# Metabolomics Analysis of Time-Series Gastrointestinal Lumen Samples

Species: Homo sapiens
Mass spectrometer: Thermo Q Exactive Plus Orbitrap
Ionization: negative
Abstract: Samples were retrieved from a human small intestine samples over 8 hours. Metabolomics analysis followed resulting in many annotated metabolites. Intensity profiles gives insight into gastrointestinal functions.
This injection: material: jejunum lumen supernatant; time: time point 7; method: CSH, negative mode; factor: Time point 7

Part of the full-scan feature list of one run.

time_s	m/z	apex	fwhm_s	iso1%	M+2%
23	277.1541	5.6e5	2	-	-
23	654.3103	5.2e5	2	-	-
23	556.3281	4.9e5	2	-	-
23	568.2920	4.4e5	2	-	-
23	429.0110	4.3e5	2	-	-
23	116.0772	4.2e5	2	-	-
23	159.1009	3.3e5	3	-	-
23	281.1379	2.7e5	2	-	-
23	165.0539	2.6e5	3	-	-
23	517.2817	2.5e5	2	-	-
23	251.0943	2.4e5	2	-	-
23	647.3773	2.3e5	2	-	-
23	145.0852	2.0e5	2	-	-
23	287.0216	1.1e5	1	-	-
24	198.0575	6.6e5	2	-	-
24	116.9326	4.8e5	25	-	-
24	208.0657	4.3e5	3	-	-
24	124.5715	4.2e5	2	-	-
24	501.2851	3.4e5	2	-	-
24	293.1749	3.3e5	2	-	-
24	329.0627	3.0e5	2	-	-
24	279.0375	6.5e5	3	-	-
24	205.0507	6.1e5	4	-	-
24	207.0461	6.1e5	1	-	-
24	241.0914	5.3e5	2	-	-
24	275.0337	5.0e5	2	-	-
24	341.1069	5.0e5	2	-	-
24	221.0288	4.2e5	3	-	-
24	265.1465	4.2e5	2	-	-
24	377.2706	3.7e5	3	-	-
24	206.0701	3.5e5	1	-	-
24	279.0704	2.1e5	3	-	-
24	377.0848	1.8e5	4	-	-
24	331.1014	1.6e5	2	-	-
25	445.2056	7.6e5	2	-	-
25	213.0154	7.5e5	3	-	-
25	341.1226	7.2e5	2	-	-
25	227.0756	6.9e5	2	-	-
25	127.0382	6.9e5	3	-	-
25	287.0545	6.8e5	2	-	-
